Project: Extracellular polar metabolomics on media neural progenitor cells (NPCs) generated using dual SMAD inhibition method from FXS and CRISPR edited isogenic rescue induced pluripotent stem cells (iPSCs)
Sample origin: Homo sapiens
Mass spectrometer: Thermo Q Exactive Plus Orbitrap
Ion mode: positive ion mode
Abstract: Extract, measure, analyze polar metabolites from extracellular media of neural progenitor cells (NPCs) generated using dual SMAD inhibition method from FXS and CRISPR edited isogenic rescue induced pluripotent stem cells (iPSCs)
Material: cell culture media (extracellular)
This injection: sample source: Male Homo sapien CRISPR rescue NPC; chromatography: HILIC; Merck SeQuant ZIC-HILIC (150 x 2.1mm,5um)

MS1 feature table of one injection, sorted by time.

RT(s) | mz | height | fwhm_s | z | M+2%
153 | 296.135 | 1.4e5 | 19 | - | -
153 | 724.432 | 1.2e5 | 23 | - | -
153 | 745.361 | 9.3e4 | 14 | - | -
153 | 481.298 | 9.2e4 | 14 | - | -
153 | 272.185 | 8.9e4 | 23 | - | -
153 | 118.090 | 8.4e4 | 50 | - | -
153 | 112.076 | 7.9e4 | 20 | - | -
153 | 518.280 | 7.2e4 | 22 | - | -
154 | 155.118 | 4.2e5 | 14 | - | -
154 | 548.327 | 3.0e5 | 45 | 1 | -
154 | 144.048 | 2.0e5 | 13 | - | -
154 | 97.065 | 1.2e5 | 16 | - | -
154 | 539.246 | 1.1e5 | 69 | - | -
154 | 173.128 | 9.5e4 | 88 | - | -
154 | 377.177 | 9.2e4 | 20 | - | -
154 | 134.071 | 8.8e4 | 166 | - | -
154 | 120.102 | 7.9e4 | 17 | - | -
154 | 215.103 | 6.8e4 | 16 | - | -
156 | 298.186 | 3.9e5 | 66 | - | -
156 | 437.178 | 2.3e5 | 39 | - | -
156 | 115.089 | 2.1e5 | 11 | - | -
156 | 356.191 | 1.9e5 | 56 | - | -
156 | 717.366 | 1.5e5 | 53 | - | -
156 | 613.283 | 1.4e5 | 40 | - | -
156 | 569.256 | 1.4e5 | 62 | - | -
156 | 289.125 | 1.2e5 | 75 | - | -
156 | 382.279 | 1.2e5 | 46 | - | -
156 | 578.338 | 1.2e5 | 75 | - | -
156 | 495.220 | 1.1e5 | 69 | - | -
156 | 498.239 | 1.1e5 | 19 | - | -
156 | 657.309 | 9.5e4 | 55 | - | -
156 | 73.085 | 8.4e4 | 37 | - | -
156 | 118.123 | 8.0e4 | 37 | - | -
156 | 119.085 | 7.4e4 | 11 | - | -
156 | 329.200 | 7.1e4 | 32 | - | -
156 | 590.337 | 7.0e4 | 9 | - | -
156 | 355.196 | 6.3e4 | 16 | - | -
157 | 504.301 | 4.3e5 | 40 | 1 | -
157 | 430.264 | 3.4e5 | 42 | - | -
157 | 474.290 | 2.8e5 | 50 | - | -
